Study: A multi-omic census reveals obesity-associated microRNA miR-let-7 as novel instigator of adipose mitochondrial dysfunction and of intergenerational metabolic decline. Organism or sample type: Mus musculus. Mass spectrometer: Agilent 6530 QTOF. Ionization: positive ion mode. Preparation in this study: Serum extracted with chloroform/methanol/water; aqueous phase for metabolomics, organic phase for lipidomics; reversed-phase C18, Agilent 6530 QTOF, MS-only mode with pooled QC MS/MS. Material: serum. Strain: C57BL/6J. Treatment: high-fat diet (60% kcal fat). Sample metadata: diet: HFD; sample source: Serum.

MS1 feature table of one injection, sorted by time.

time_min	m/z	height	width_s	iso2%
9.09	998.684	9.4e2	6	-
9.09	383.195	7.3e2	5	-
9.10	251.045	9.8e2	5	-
9.11	459.268	6.8e2	2	-
9.12	122.055	1.5e3	3	-
9.12	294.933	7.8e2	2	-
9.13	331.205	7.1e2	2	-
9.13	158.965	1.3e3	4	-
9.13	485.194	1.1e3	5	-
9.13	998.699	9.4e2	6	-
9.13	685.429	6.9e2	17	-
9.14	422.322	1.5e3	14	-
9.14	184.984	9.4e2	27	-
9.14	448.343	7.5e2	3	-
9.14	158.152	7.0e2	25	-
9.15	145.077	2.0e3	11	-
9.15	447.341	1.7e3	10	-
9.15	327.194	1.2e3	7	-
9.15	114.067	8.9e2	22	-
9.16	271.153	7.4e2	6	-
9.16	229.267	6.9e2	5	-
9.16	340.356	1.6e3	10	-
9.16	434.194	8.0e2	15	-
9.17	327.378	3.2e3	13	-
9.17	65.019	7.1e2	4	-
9.18	360.339	8.1e2	20	-
9.18	227.124	1.9e3	32	-
9.18	276.169	1.1e3	7	-
9.18	435.337	9.0e2	9	-
9.18	459.278	8.6e2	5	-
9.19	122.091	9.7e2	4	-
9.19	722.501	8.8e2	14	-
9.19	565.331	7.2e2	5	-
9.19	391.281	1.5e3	7	-
9.19	663.451	1.2e3	18	-
9.19	147.076	8.6e2	4	-
9.19	894.473	7.8e2	5	-
9.20	455.307	1.9e3	7	-
9.20	899.440	1.2e3	3	-
9.20	770.846	8.5e2	15	-
9.20	304.296	7.5e2	10	-
9.20	178.122	7.2e2	4	-
9.21	634.869	1.1e3	10	-
9.21	294.938	1.0e3	18	-
9.21	59.061	9.0e2	20	-
9.21	678.471	9.0e2	7	-
9.21	509.281	7.4e2	3	-
9.22	261.130	1.2e3	29	-
9.22	998.686	7.4e2	10	-
9.22	418.300	7.1e2	14	-
9.23	406.200	1.9e3	7	-
9.23	145.114	1.1e3	4	-
9.23	273.163	8.6e2	7	-
9.23	257.301	9.9e2	7	-
9.23	135.002	7.5e2	17	-
9.24	434.330	3.3e3	9	-
9.24	342.369	1.4e3	17	-
9.24	923.002	1.0e3	23	-
9.24	894.487	7.4e2	10	-
9.24	664.458	7.3e2	4	-
9.24	1014.677	7.0e2	8	-
9.25	480.228	1.1e3	5	-
9.25	122.093	1.2e3	16	-
9.25	405.295	1.1e3	9	-
9.25	242.922	1.1e3	4	-
9.25	766.521	8.4e2	18	-
9.26	455.310	2.1e3	8	-
9.26	943.981	1.3e3	21	-
9.26	430.909	1.9e3	16	-
9.26	147.982	1.3e3	11	-
9.26	566.882	1.3e3	5	-
9.26	565.322	8.5e2	7	-
9.27	407.200	7.6e2	7	-
9.29	178.120	9.2e2	5	-
9.29	838.830	8.4e2	21	-
9.29	501.162	1.2e3	10	-
9.29	999.684	8.0e2	11	-
9.29	810.554	7.1e2	5	-
9.30	443.307	1.3e3	2	-
9.30	342.374	1.3e3	3	-
9.30	182.190	1.0e3	5	-
9.30	273.166	9.0e2	4	-
9.30	284.327	7.5e2	6	-
9.30	340.358	1.6e3	3	-
9.31	426.309	8.2e2	11	-
9.31	471.270	7.1e2	5	-
9.31	121.139	1.2e3	18	-
9.32	293.175	2.9e3	14	-
9.32	122.055	1.7e3	4	-
9.32	417.299	1.5e3	26	-
9.32	145.111	1.1e3	4	-
9.32	997.699	9.6e2	5	-
9.32	634.870	8.7e2	7	-
9.32	158.154	8.3e2	3	-
9.32	378.900	6.8e2	12	-
9.32	498.900	1.5e3	8	-
9.34	446.887	7.1e2	14	-
9.34	362.924	1.4e3	8	-
9.34	158.964	1.4e3	7	-
9.34	422.320	1.3e3	2	-
